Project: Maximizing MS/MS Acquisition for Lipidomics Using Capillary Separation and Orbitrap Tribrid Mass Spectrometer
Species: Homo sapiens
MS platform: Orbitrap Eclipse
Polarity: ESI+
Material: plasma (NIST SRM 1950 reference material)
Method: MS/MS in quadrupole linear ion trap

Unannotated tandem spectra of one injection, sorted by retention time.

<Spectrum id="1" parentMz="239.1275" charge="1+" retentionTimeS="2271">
<moz>56.9661 71.0331 72.9221 81.0170 89.0190 90.9850 95.0041 105.0250 123.0900 221.1221</moz>
<rel>307 125 335 116 185 431 127 275 190 1000</rel>
</Spectrum>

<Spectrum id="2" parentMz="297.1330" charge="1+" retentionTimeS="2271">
<moz>54.9540 56.9810 69.0230 72.9301 91.0240 225.0410 226.0950 227.0661 228.9831 283.0010</moz>
<rel>375 362 178 266 306 389 215 1000 170 184</rel>
</Spectrum>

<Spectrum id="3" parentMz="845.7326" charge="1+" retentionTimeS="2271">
<moz>184.0291 546.5710 547.3650 548.4480 549.4250 550.6551 599.4690 600.7010 760.5820 845.7220</moz>
<rel>341 169 188 300 234 326 352 216 202 1000</rel>
</Spectrum>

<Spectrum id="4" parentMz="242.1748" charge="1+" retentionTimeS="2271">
<moz>56.9941 84.9621 105.0080 111.0750 126.0880 139.9670 181.9541 186.0601 199.9331 224.1140</moz>
<rel>1000 400 399 675 343 495 555 354 970 702</rel>
</Spectrum>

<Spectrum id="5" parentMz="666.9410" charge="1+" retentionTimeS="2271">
<moz>369.2771 416.6530 473.8061 501.0430 515.7260 516.0760 542.6380 543.0540 624.8940 648.7240</moz>
<rel>1000 360 546 621 463 461 488 595 798 377</rel>
</Spectrum>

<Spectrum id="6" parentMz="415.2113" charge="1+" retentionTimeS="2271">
<moz>73.0521 73.8960 91.0060 111.0140 119.0431 120.0930 128.9530 344.8121 345.8470 398.2041</moz>
<rel>52 56 36 49 1000 607 44 52 133 35</rel>
</Spectrum>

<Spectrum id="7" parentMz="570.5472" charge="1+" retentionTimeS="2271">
<moz>69.0660 70.9601 81.0950 83.0330 84.9960 95.0421 109.0450 121.1420 225.2540 272.2350</moz>
<rel>365 602 992 514 409 1000 656 388 589 547</rel>
</Spectrum>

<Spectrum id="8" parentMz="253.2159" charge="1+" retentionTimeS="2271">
<moz>56.9810 84.9960 95.0700 97.0920 98.8951 109.1211 123.0230 141.0570 179.0871 197.0331</moz>
<rel>732 271 411 315 1000 318 318 520 341 845</rel>
</Spectrum>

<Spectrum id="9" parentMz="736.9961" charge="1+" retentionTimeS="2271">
<moz>183.9890 468.7121 483.6980 510.7641 538.0200 552.8940 617.0130 619.6360 619.9920 658.9640</moz>
<rel>506 500 372 784 563 556 436 351 818 1000</rel>
</Spectrum>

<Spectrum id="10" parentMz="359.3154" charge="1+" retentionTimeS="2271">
<moz>54.9481 56.9100 71.0130 81.0951 90.9980 98.9800 100.0670 177.0001 270.0731 341.1551</moz>
<rel>127 113 63 65 68 1000 447 62 162 118</rel>
</Spectrum>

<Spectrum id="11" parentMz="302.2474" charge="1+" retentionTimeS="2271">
<moz>54.8980 56.9490 85.0770 95.0100 99.0790 102.0831 105.0070 123.1030 140.9780 213.0960</moz>
<rel>107 53 34 43 1000 101 36 55 64 143</rel>
</Spectrum>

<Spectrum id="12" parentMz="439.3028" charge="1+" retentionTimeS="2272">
<moz>57.0310 85.0510 102.0630 108.9280 121.1551 249.1661 327.0400 379.3060 383.1761 421.1900</moz>
<rel>84 40 50 38 45 27 967 132 1000 31</rel>
</Spectrum>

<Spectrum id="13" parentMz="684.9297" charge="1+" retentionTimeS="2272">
<moz>239.1690 341.9270 355.0500 359.0121 360.0100 369.3981 429.0950 430.3240 518.9011 552.9380</moz>
<rel>338 327 592 1000 995 509 616 318 469 429</rel>
</Spectrum>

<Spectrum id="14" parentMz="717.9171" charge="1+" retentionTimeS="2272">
<moz>184.0531 386.8070 428.8280 470.8080 485.7361 512.9620 516.8201 523.8831 580.9880 608.0300</moz>
<rel>519 486 618 815 255 1000 508 274 570 690</rel>
</Spectrum>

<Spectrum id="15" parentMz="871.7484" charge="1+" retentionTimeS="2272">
<moz>94.9840 96.0621 184.0060 572.6330 573.2880 574.4330 575.5190 600.4980 601.4950 786.6271</moz>
<rel>458 367 625 476 540 1000 639 363 598 373</rel>
</Spectrum>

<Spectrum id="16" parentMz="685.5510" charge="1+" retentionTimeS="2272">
<moz>225.0160 239.1870 317.2340 354.9641 359.0710 359.9561 429.1180 570.5740 571.1750 685.5480</moz>
<rel>54 37 35 60 62 104 49 626 41 1000</rel>
</Spectrum>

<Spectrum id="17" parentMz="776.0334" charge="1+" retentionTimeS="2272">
<moz>384.7981 426.8521 468.8170 483.7920 510.8921 514.8630 542.9010 578.9680 605.9700 715.9540</moz>
<rel>410 774 711 251 1000 574 709 563 431 521</rel>
</Spectrum>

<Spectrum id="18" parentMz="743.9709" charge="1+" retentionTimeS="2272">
<moz>184.1251 271.0011 412.6980 427.6891 454.8451 469.7831 496.9290 511.8590 538.7930 620.9800</moz>
<rel>302 228 514 242 461 324 516 892 1000 974</rel>
</Spectrum>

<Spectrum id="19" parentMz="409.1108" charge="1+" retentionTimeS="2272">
<moz>56.9870 83.0790 95.1330 101.0260 123.1240 211.0371 229.0020 271.0161 288.7910 349.1541</moz>
<rel>23 32 24 31 28 34 1000 864 29 79</rel>
</Spectrum>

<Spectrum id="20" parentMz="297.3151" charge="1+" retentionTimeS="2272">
<moz>54.9001 56.9481 69.0360 73.0141 81.0240 225.0641 226.1060 226.9830 229.0050 280.9771</moz>
<rel>370 299 197 271 302 320 332 1000 230 194</rel>
</Spectrum>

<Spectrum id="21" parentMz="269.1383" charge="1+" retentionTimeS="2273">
<moz>54.9870 56.9400 71.0761 88.0900 99.1080 99.9990 109.0800 158.1321 200.1380 228.0431</moz>
<rel>337 302 160 133 1000 598 87 168 93 81</rel>
</Spectrum>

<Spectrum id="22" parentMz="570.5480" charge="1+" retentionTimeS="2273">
<moz>67.0220 68.9460 81.0281 83.0351 93.1131 95.1130 97.0330 121.0610 135.0260 311.2570</moz>
<rel>666 472 1000 348 391 834 351 436 576 382</rel>
</Spectrum>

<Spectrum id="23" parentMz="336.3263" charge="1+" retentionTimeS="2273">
<moz>57.0620 69.0680 81.0320 85.0060 95.0500 97.1081 111.0140 121.0331 123.0990 148.9700</moz>
<rel>669 981 998 963 914 888 1000 752 960 880</rel>
</Spectrum>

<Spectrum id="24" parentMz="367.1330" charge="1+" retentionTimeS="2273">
<moz>56.9770 58.9290 101.0661 121.0280 196.7870 197.1680 198.1360 231.1241 325.9491 353.9290</moz>
<rel>74 144 1000 84 154 451 815 91 81 216</rel>
</Spectrum>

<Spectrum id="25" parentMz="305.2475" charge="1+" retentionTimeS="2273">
<moz>69.0731 70.9871 81.1100 83.0241 88.0920 99.0990 111.1110 113.0581 199.1241 219.1741</moz>
<rel>499 53 47 41 49 90 1000 219 73 42</rel>
</Spectrum>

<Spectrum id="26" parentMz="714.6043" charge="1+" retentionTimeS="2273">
<moz>146.9670 184.0140 427.7050 442.7451 469.7790 512.0010 515.7690 579.9300 592.7191 607.0530</moz>
<rel>544 543 475 421 407 847 469 596 1000 516</rel>
</Spectrum>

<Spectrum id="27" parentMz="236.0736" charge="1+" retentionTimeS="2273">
<moz>55.9200 57.9610 77.0780 95.0310 104.1000 105.0940 141.0300 179.1210 180.1350 219.0390</moz>
<rel>110 134 108 583 130 97 716 141 403 1000</rel>
</Spectrum>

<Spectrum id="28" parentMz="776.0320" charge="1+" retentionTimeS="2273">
<moz>428.8430 443.8920 471.0730 481.7881 512.8380 516.8071 544.8370 580.9061 608.0211 717.8290</moz>
<rel>526 323 364 248 1000 256 605 414 285 460</rel>
</Spectrum>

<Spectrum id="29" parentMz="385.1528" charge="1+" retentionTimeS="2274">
<moz>73.0300 149.0461 223.1720 225.0410 226.9771 239.0990 240.9350 298.9540 300.9990 358.9390</moz>
<rel>258 259 311 585 1000 264 237 268 280 234</rel>
</Spectrum>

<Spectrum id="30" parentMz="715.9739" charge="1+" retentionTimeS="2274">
<moz>384.7340 426.7961 468.8770 483.8650 510.9820 514.7921 542.8510 578.9241 591.9110 606.0051</moz>
<rel>1000 822 981 439 939 463 404 633 406 598</rel>
</Spectrum>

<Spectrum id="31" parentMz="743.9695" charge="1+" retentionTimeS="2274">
<moz>184.0760 413.6680 429.1730 455.9401 470.9110 496.8010 497.8151 512.7900 539.9400 621.8740</moz>
<rel>1000 124 101 110 97 130 236 318 416 322</rel>
</Spectrum>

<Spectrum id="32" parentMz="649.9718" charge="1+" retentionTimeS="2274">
<moz>264.2510 424.1411 439.0231 465.8351 480.9141 507.7310 508.1521 522.9890 549.9320 582.0281</moz>
<rel>162 141 150 651 177 338 270 353 1000 170</rel>
</Spectrum>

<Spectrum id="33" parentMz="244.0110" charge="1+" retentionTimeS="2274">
<moz>54.9880 72.9660 83.0640 112.0540 131.9370 142.0790 160.0760 187.9531 216.1450 226.1020</moz>
<rel>737 229 1000 46 39 35 71 55 62 77</rel>
</Spectrum>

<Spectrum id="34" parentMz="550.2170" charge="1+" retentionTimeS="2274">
<moz>221.0270 239.1460 239.9760 356.7010 372.1461 384.8250 426.8711 468.8720 510.8040 511.1470</moz>
<rel>65 88 105 369 74 1000 646 485 107 112</rel>
</Spectrum>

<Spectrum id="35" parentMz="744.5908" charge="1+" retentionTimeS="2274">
<moz>86.1040 146.8441 184.0401 185.0011 271.0850 514.0830 540.8290 604.5690 621.4141 622.7831</moz>
<rel>72 45 1000 194 49 51 70 144 237 49</rel>
</Spectrum>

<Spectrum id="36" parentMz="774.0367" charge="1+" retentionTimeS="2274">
<moz>184.1301 221.1311 225.0230 238.9590 239.9670 295.1510 299.1530 299.9510 369.0490 507.7301</moz>
<rel>454 334 529 1000 352 452 265 281 416 521</rel>
</Spectrum>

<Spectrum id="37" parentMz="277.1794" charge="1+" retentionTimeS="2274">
<moz>56.9531 59.9680 134.0061 158.0711 176.2211 193.9721 219.0010 222.0090 236.1160 260.1060</moz>
<rel>1000 620 207 321 225 231 425 613 926 228</rel>
</Spectrum>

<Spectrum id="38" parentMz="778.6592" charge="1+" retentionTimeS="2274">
<moz>184.0780 239.0870 240.0580 256.1381 271.0240 272.0930 491.4750 492.3480 596.6210 723.6350</moz>
<rel>192 255 249 248 1000 681 220 357 521 237</rel>
</Spectrum>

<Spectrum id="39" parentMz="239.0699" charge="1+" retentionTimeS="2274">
<moz>57.0140 72.9721 89.0751 91.1011 97.0780 105.0240 123.0271 133.0581 165.1300 221.0370</moz>
<rel>447 385 237 561 156 232 169 168 143 1000</rel>
</Spectrum>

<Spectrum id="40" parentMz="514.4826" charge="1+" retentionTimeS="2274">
<moz>88.0770 356.3200 356.8090 384.8830 398.8181 399.2110 399.6940 426.7440 430.5160 458.3021</moz>
<rel>1000 63 408 281 110 76 100 65 120 72</rel>
</Spectrum>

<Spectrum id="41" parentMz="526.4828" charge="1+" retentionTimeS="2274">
<moz>85.9980 89.0530 102.1290 123.0840 133.1630 184.0441 356.8740 400.6530 401.0390 508.3600</moz>
<rel>502 660 774 515 594 947 639 694 1000 608</rel>
</Spectrum>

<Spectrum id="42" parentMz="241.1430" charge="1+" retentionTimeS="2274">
<moz>54.9481 56.9230 69.0730 83.0450 95.0100 97.0451 109.1060 111.0610 125.1260 223.1480</moz>
<rel>501 1000 744 749 543 680 494 615 554 868</rel>
</Spectrum>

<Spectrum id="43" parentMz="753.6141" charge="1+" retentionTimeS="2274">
<moz>86.0620 183.9931 185.0291 186.0211 570.5991</moz>
<rel>45 1000 261 123 71</rel>
</Spectrum>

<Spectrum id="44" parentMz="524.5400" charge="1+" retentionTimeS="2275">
<moz>56.9290 97.0500 124.9861 184.0670 219.2210 237.2080 255.0181 370.6700 398.6790 506.3810</moz>
<rel>61 84 68 1000 184 145 54 132 391 199</rel>
</Spectrum>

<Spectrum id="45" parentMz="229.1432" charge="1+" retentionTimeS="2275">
<moz>57.0041 69.0741 81.0500 88.0090 100.0721 105.0380 107.9310 114.1121 115.0420 151.0750</moz>
<rel>67 269 63 125 1000 77 169 213 106 110</rel>
</Spectrum>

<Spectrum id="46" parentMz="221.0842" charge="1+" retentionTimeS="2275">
<moz>44.9210 56.9391 72.9891 74.9750 91.1050 93.0851 94.9700 148.9341 177.0701 209.0980</moz>
<rel>59 61 283 102 261 125 54 1000 94 125</rel>
</Spectrum>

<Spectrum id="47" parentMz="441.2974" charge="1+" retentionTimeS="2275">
<moz>56.9520 81.0770 94.9910 99.0021 158.9380 181.0190 315.1500 341.2231 352.0830 381.2820</moz>
<rel>51 46 48 1000 81 77 64 43 388 110</rel>
</Spectrum>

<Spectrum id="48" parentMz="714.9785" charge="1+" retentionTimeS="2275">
<moz>355.7130 383.7881 425.7540 440.8000 467.8340 509.9250 513.9540 577.9401 590.9171 605.0571</moz>
<rel>310 685 719 305 569 1000 363 635 275 308</rel>
</Spectrum>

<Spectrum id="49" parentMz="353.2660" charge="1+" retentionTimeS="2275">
<moz>57.0500 59.0000 68.9840 70.9881 95.0380 97.0250 98.9800 99.9651 109.1161 283.2390</moz>
<rel>963 405 518 457 431 506 1000 395 412 395</rel>
</Spectrum>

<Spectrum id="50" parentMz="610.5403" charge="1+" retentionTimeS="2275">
<moz>262.3191 264.3190 311.2340 313.1111 339.3051 339.8051 380.9181 395.7980 548.9440 577.6120</moz>
<rel>134 232 508 222 876 144 225 196 163 1000</rel>
</Spectrum>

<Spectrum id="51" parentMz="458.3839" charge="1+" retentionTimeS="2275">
<moz>88.0300 127.0210 133.0490 181.0390 184.9930 194.1561 199.0970 203.1260 308.3050 315.3170</moz>
<rel>125 1000 65 191 90 68 288 365 781 61</rel>
</Spectrum>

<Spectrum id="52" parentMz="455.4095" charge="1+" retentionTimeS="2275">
<moz>71.0390 123.1531 125.0130 149.1291 167.1570 231.1290 357.4091 357.8260 385.6720 386.0780</moz>
<rel>204 184 122 183 128 1000 152 133 193 110</rel>
</Spectrum>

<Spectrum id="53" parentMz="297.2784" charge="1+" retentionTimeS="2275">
<moz>54.9280 56.9831 69.0110 72.9750 81.0621 83.0311 90.9890 224.9700 225.9471 226.9810</moz>
<rel>382 249 149 216 209 146 266 367 169 1000</rel>
</Spectrum>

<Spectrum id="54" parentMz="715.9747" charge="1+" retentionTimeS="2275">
<moz>384.8320 385.7950 427.7450 469.9230 484.7220 511.9360 515.7941 543.8260 579.9550 607.1450</moz>
<rel>340 771 948 861 344 1000 328 360 552 654</rel>
</Spectrum>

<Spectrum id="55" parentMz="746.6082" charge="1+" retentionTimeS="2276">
<moz>124.9900 146.9480 184.0350 185.0520 286.2410 287.1290 441.6551 601.5560 606.4620 623.4850</moz>
<rel>32 92 1000 218 74 86 38 32 38 155</rel>
</Spectrum>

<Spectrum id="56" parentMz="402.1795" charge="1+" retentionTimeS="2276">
<moz>99.0210 100.0571 222.1411 224.9731 225.9971 239.0921 239.9740 296.0630 299.8890 314.0720</moz>
<rel>850 276 420 1000 962 399 702 799 268 275</rel>
</Spectrum>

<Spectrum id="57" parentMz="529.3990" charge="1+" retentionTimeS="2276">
<moz>85.9921 102.0871 104.1391 184.0480 258.0921 346.3990 511.5090 529.4041</moz>
<rel>64 132 762 1000 22 34 200 670</rel>
</Spectrum>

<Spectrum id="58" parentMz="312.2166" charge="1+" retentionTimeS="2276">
<moz>56.8951 149.0790 222.0490 225.0410 226.0650 238.9230 240.1070 249.1550 267.2010 277.0891</moz>
<rel>1000 268 854 364 330 264 757 860 319 277</rel>
</Spectrum>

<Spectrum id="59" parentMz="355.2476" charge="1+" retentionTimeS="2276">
<moz>57.0580 73.0041 91.0810 95.0710 147.0970 165.0130 249.2440 267.1020 269.0351 285.0561</moz>
<rel>216 620 690 65 70 56 168 125 135 1000</rel>
</Spectrum>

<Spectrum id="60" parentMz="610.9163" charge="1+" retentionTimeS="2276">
<moz>91.0510 299.0940 299.9601 354.9450 355.3931 356.0330 426.7361 468.9951 510.8870 514.8090</moz>
<rel>129 168 146 437 262 1000 324 195 163 262</rel>
</Spectrum>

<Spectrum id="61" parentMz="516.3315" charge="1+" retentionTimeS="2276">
<moz>73.9940 84.9950 88.0640 119.0691 327.1560 355.2820 415.2470 465.0150 498.2120 499.2650</moz>
<rel>131 192 133 1000 276 639 165 123 139 111</rel>
</Spectrum>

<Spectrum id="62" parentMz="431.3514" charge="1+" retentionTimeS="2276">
<moz>56.9680 70.9990 73.0301 91.0500 164.9570 166.0211 167.0501 207.0860 217.1281 360.9961</moz>
<rel>194 178 206 233 366 182 510 180 174 1000</rel>
</Spectrum>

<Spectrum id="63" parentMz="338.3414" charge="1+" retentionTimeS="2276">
<moz>56.9941 68.9471 83.0140 88.0470 97.1230 100.0960 137.1790 213.1810 249.0781 267.2570</moz>
<rel>1000 382 451 359 456 813 341 438 361 392</rel>
</Spectrum>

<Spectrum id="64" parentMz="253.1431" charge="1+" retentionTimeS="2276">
<moz>56.9711 69.0390 80.9761 85.1190 95.1320 98.9571 141.0470 179.2100 197.0820 235.2201</moz>
<rel>643 394 300 386 522 884 623 307 1000 295</rel>
</Spectrum>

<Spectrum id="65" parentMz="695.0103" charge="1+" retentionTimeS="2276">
<moz>149.0381 166.9820 221.1300 225.0430 239.0860 295.0520 298.9690 312.9521 369.0100 555.9000</moz>
<rel>257 345 764 801 1000 640 732 179 439 156</rel>
</Spectrum>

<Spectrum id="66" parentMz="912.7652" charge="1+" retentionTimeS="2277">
<moz>80.9690 95.0560 149.0630 184.0360 601.4901 602.4850 603.6091 630.8060 646.5480 734.8240</moz>
<rel>144 279 107 134 182 565 1000 86 172 276</rel>
</Spectrum>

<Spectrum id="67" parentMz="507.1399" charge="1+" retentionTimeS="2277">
<moz>84.9271 123.0461 124.1050 353.7020 371.1180 381.9360 412.0250 423.7910 432.6760 465.7630</moz>
<rel>104 1000 179 644 110 417 204 402 125 126</rel>
</Spectrum>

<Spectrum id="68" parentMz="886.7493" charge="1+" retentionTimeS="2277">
<moz>81.0090 95.0950 184.0310 341.2501 576.5391 577.4780 577.7780 615.5840 635.2801 705.6150</moz>
<rel>121 134 169 132 923 1000 203 218 140 177</rel>
</Spectrum>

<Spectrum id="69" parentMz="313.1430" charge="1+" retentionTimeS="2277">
<moz>55.0201 56.9820 81.0770 90.9891 121.1340 139.0770 149.0610 185.0960 203.1001 226.0791</moz>
<rel>660 438 524 389 538 1000 544 291 956 866</rel>
</Spectrum>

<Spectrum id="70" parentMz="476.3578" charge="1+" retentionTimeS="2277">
<moz>148.9530 167.0081 221.0320 225.0201 239.0450 295.1241 298.9741 313.0821 369.1260 381.2191</moz>
<rel>521 513 771 880 1000 756 866 188 789 180</rel>
</Spectrum>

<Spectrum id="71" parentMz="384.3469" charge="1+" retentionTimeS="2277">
<moz>56.9880 58.9550 97.0980 117.0810 122.9970 202.1240 328.0630 338.3570 356.8011 367.1490</moz>
<rel>122 214 64 61 66 99 199 88 1000 53</rel>
</Spectrum>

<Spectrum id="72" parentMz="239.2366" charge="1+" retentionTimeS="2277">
<moz>44.9100 56.9500 72.9880 81.1140 89.0891 90.9810 95.0040 105.0160 161.0130 221.0260</moz>
<rel>414 365 468 157 206 607 159 293 137 1000</rel>
</Spectrum>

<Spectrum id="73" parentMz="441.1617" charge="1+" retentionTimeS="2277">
<moz>99.0301 159.0570 181.0780 265.1810 352.1021 356.8550 370.7000 381.3451 385.2231 423.3100</moz>
<rel>1000 128 48 55 319 223 76 79 67 54</rel>
</Spectrum>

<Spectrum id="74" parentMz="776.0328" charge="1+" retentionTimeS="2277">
<moz>135.1380 271.0550 428.6860 481.4920 505.4190 507.3260 512.7731 513.9400 581.8990 719.0240</moz>
<rel>389 1000 379 416 400 478 325 347 375 646</rel>
</Spectrum>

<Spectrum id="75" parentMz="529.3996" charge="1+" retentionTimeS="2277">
<moz>86.0910 102.0910 104.1060 105.1350 127.0900 184.0710 184.9690 369.3021 495.3651 512.3600</moz>
<rel>84 196 515 322 103 1000 250 351 76 209</rel>
</Spectrum>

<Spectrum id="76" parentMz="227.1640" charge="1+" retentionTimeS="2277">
<moz>54.9870 56.9421 69.0590 72.9790 83.0670 100.0870 209.0780</moz>
<rel>1000 36 22 167 439 51 33</rel>
</Spectrum>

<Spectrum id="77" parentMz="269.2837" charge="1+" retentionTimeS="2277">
<moz>54.9230 57.0811 69.0200 81.0251 83.0080 95.0530 97.0360 98.9800 195.0780 251.2321</moz>
<rel>253 51 27 42 34 34 24 1000 21 22</rel>
</Spectrum>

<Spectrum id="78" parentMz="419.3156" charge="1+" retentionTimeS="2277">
<moz>57.0271 71.0300 85.0331 88.9970 148.9810 150.0120 151.0261 171.1180 172.1190 403.2371</moz>
<rel>564 704 600 165 417 410 381 1000 371 225</rel>
</Spectrum>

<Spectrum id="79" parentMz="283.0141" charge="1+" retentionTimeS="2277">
<moz>54.9841 88.1230 142.0741</moz>
<rel>100 390 1000</rel>
</Spectrum>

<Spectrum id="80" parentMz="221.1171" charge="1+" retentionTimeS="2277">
<moz>56.9050 73.0820 74.0741 87.0151 91.0141 92.1190 162.0470 176.0351 180.0950 204.1360</moz>
<rel>81 888 466 99 1000 625 74 72 176 106</rel>
</Spectrum>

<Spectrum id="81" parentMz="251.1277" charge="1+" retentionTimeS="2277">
<moz>56.9381 58.9310 95.0841 98.9560 120.0380 148.9940 152.9671 176.9820 232.9000 233.2460</moz>
<rel>149 1000 142 241 86 184 84 38 74 57</rel>
</Spectrum>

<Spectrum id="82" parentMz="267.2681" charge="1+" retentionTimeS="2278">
<moz>56.9931 68.9621 81.0810 95.0981 97.0070 109.0900 121.1351 146.9840 149.0520 249.0240</moz>
<rel>1000 211 168 219 192 255 172 137 204 175</rel>
</Spectrum>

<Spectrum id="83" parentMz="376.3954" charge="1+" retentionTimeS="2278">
<moz>71.0400 81.0721 95.0980 109.1381 135.1341 147.0330 149.1440 161.0901 171.0510 280.3500</moz>
<rel>715 1000 676 673 459 960 410 737 367 493</rel>
</Spectrum>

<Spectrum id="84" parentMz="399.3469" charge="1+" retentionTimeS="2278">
<moz>56.9430 85.0190 88.0770 249.1510 267.1710 277.0230 295.1740 356.7220 358.7160 372.8191</moz>
<rel>453 282 659 796 590 443 278 874 587 1000</rel>
</Spectrum>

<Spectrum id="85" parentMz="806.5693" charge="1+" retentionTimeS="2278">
<moz>86.0660 146.9281 184.0621 601.4741 623.5980 747.6071 806.5770</moz>
<rel>51 52 1000 28 129 63 126</rel>
</Spectrum>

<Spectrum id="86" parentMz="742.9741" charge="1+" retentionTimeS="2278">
<moz>183.9960 426.7380 453.7050 495.8900 510.7791 524.9670 537.8320 577.7210 619.6780 620.0311</moz>
<rel>453 414 390 496 1000 292 944 281 495 348</rel>
</Spectrum>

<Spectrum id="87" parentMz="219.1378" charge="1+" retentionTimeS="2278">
<moz>55.0650 83.0960 84.0471 100.0711 101.0520 111.1340 112.0850 130.0181 156.0350 174.0780</moz>
<rel>69 62 56 1000 88 148 140 53 240 248</rel>
</Spectrum>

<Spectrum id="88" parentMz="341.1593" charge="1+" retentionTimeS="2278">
<moz>54.9081 56.9400 71.0181 73.0210 81.1010 83.0171 91.0930 99.0670 108.9960 325.0800</moz>
<rel>126 137 108 758 96 53 793 1000 56 203</rel>
</Spectrum>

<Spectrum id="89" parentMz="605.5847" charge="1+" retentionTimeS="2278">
<moz>70.9990 81.0631 83.0080 95.1140 121.1490 123.0320 265.1810 299.3380 346.4041 570.5740</moz>
<rel>81 163 82 164 84 62 67 935 1000 878</rel>
</Spectrum>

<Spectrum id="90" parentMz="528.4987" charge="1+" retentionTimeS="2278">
<moz>85.0291 86.8950 99.9970 102.0810 104.0891 184.0681 283.2021 402.7260 510.3061</moz>
<rel>86 33 23 1000 44 112 37 63 22</rel>
</Spectrum>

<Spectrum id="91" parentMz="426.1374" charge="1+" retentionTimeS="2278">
<moz>57.0630 101.1050 228.9220 229.2650 270.9151 348.9030 355.7961 383.7610 408.1871 409.2211</moz>
<rel>57 125 110 97 96 67 1000 290 44 55</rel>
</Spectrum>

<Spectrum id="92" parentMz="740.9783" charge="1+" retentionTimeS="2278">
<moz>184.0591 185.0211 439.3160 466.8990 467.3000 481.5080 508.7501 535.8790 540.8200 617.8591</moz>
<rel>1000 220 73 106 74 140 103 147 94 175</rel>
</Spectrum>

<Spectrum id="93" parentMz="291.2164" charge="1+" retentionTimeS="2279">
<moz>56.9821 105.0480 121.0871 123.0630 137.0600 189.0730 197.0510 213.0271 255.1430 273.1640</moz>
<rel>339 277 1000 370 230 190 521 220 202 238</rel>
</Spectrum>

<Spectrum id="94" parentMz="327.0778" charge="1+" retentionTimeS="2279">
<moz>57.0110 72.9490 91.0191 98.9200 111.0820 221.0531 224.9990 234.0860 238.2911 238.9991</moz>
<rel>120 68 76 218 61 625 315 58 58 1000</rel>
</Spectrum>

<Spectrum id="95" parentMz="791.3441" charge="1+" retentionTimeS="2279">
<moz>86.0201 184.0681 314.2331 315.3401 549.4761 587.6350 651.4290 733.6080 775.3311 775.6880</moz>
<rel>80 1000 185 402 25 37 47 58 49 27</rel>
</Spectrum>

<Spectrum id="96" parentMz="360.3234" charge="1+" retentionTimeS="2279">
<moz>56.9120 71.0830 95.0511 98.9660 129.0011 134.9631 149.1250 185.0290 273.3441 300.9860</moz>
<rel>649 387 529 499 1000 351 575 734 330 351</rel>
</Spectrum>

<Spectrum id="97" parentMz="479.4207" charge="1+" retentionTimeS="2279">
<moz>95.1070 142.1430 167.0861 221.9531 224.9981 227.0630 239.0040 240.0410 301.2440 372.2370</moz>
<rel>293 1000 355 303 310 294 423 366 283 471</rel>
</Spectrum>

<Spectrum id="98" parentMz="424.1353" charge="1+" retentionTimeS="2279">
<moz>56.9371 99.0220 112.9170 149.0290 239.0451 353.2240 353.7141 355.2280 378.3640 381.8430</moz>
<rel>105 1000 52 47 84 50 540 51 57 72</rel>
</Spectrum>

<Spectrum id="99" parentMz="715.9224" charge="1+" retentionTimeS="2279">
<moz>384.8050 399.7890 426.8520 441.7870 468.8130 510.9141 514.8270 542.9290 578.9250 606.0570</moz>
<rel>917 400 1000 379 676 905 471 467 657 517</rel>
</Spectrum>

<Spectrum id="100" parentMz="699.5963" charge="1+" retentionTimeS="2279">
<moz>104.9930 148.9641 167.0300 221.0310 225.0070 226.1451 239.0081 240.0750 295.0920 299.0190</moz>
<rel>461 476 434 542 1000 438 838 619 459 869</rel>
</Spectrum>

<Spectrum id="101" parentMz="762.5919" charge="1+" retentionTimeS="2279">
<moz>86.0460 125.0300 183.9570 185.0220 186.0880</moz>
<rel>42 20 1000 266 112</rel>
</Spectrum>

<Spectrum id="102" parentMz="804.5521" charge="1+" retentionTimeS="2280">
<moz>86.0250 146.9931 184.0520 505.4891 507.4950 519.4470 559.4660 599.5441 621.5350 745.5110</moz>
<rel>99 184 192 54 133 78 67 112 1000 287</rel>
</Spectrum>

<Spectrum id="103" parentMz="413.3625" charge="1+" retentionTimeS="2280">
<moz>57.0530 71.0660 73.9630 102.0691 111.0391 128.9111 146.9670 300.8890 301.2970 357.8240</moz>
<rel>676 443 397 392 968 490 454 468 851 1000</rel>
</Spectrum>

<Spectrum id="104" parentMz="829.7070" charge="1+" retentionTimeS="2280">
<moz>151.0331 184.1210 285.2380 297.1060 299.1050 429.3891 550.3470 551.5000 563.4390 646.3350</moz>
<rel>108 305 102 48 1000 47 241 51 343 65</rel>
</Spectrum>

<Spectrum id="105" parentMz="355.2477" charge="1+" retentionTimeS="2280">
<moz>56.9740 71.0850 72.9351 73.9520 91.0810 249.1761 269.8690 284.8820 285.2501 285.9810</moz>
<rel>335 187 819 211 792 336 203 289 208 1000</rel>
</Spectrum>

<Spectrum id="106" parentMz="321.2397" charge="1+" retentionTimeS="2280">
<moz>57.0300 68.9531 81.1000 95.0900 97.0361 98.9090 109.0770 111.1370 121.0490 148.9470</moz>
<rel>312 575 519 388 628 1000 325 395 363 280</rel>
</Spectrum>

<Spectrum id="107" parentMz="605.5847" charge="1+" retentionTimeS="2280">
<moz>95.0490 97.0980 285.0270 299.2201 300.2581 347.3690 384.6920 431.6510 482.8421 571.6320</moz>
<rel>90 76 71 432 528 488 83 70 72 1000</rel>
</Spectrum>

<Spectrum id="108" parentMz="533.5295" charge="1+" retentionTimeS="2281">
<moz>69.0470 83.0340 97.1140 149.0800 167.1030 219.1440 221.1191 237.2110 239.0500 299.0891</moz>
<rel>491 526 828 698 651 550 684 848 1000 573</rel>
</Spectrum>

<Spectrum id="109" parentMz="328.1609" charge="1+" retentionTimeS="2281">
<moz>57.0101 73.0640 91.0240 98.9690 221.0390 224.9621 226.9780 229.2130 233.9300 239.0791</moz>
<rel>100 89 98 254 829 314 57 59 98 1000</rel>
</Spectrum>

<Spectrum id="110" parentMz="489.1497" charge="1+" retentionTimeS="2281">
<moz>74.0901 105.0431 123.0110 377.2921 400.7641 401.0941 411.2300 418.9400 419.2560 433.2021</moz>
<rel>240 1000 900 203 310 211 582 334 318 302</rel>
</Spectrum>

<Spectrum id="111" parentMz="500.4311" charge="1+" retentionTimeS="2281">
<moz>55.8980 74.0540 102.0970 117.1240 185.0540 203.1221 407.1011 429.0410 444.2101 444.6600</moz>
<rel>25 1000 52 43 46 128 27 33 24 23</rel>
</Spectrum>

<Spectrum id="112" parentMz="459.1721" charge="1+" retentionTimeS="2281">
<moz>148.9720 159.0350 167.0060 225.0070 225.9991 239.0170 240.0390 299.0270 300.0690 383.3150</moz>
<rel>700 730 634 1000 681 787 637 650 850 710</rel>
</Spectrum>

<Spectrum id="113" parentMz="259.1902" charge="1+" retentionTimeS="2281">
<moz>56.9490 95.0690 101.0061 111.1300 122.9710 129.1070 160.9451 175.0690 185.1100 217.0071</moz>
<rel>456 494 599 490 1000 754 400 717 412 553</rel>
</Spectrum>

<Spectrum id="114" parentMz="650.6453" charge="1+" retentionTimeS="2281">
<moz>264.2940 282.2191 424.7870 466.7890 508.9630 523.9650 550.9500 582.7550 614.8060 632.5720</moz>
<rel>1000 121 137 165 291 187 506 140 96 229</rel>
</Spectrum>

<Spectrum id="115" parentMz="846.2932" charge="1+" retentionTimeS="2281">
<moz>148.9470 166.9780 184.0260 221.0110 225.0331 239.0911 286.2480 295.0630 299.1770 355.0610</moz>
<rel>177 206 193 826 658 1000 205 264 237 205</rel>
</Spectrum>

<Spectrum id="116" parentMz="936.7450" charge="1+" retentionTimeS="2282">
<moz>81.0510 95.0841 109.1280 121.1430 196.8260 197.1850 235.0560 285.1470 287.0641 680.4190</moz>
<rel>280 262 328 169 250 1000 128 130 136 208</rel>
</Spectrum>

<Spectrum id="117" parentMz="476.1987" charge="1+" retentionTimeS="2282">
<moz>88.0640 142.0641 222.9740 226.9720 228.0300 239.0010 241.0450 298.0710 300.8850 372.3110</moz>
<rel>547 1000 546 599 544 451 578 503 449 454</rel>
</Spectrum>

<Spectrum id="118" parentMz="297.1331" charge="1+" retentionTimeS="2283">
<moz>54.9301 56.9711 72.9250 91.0710 225.0370 226.0681 227.0110 228.9880 281.0490 282.9661</moz>
<rel>202 260 248 218 343 170 1000 222 159 169</rel>
</Spectrum>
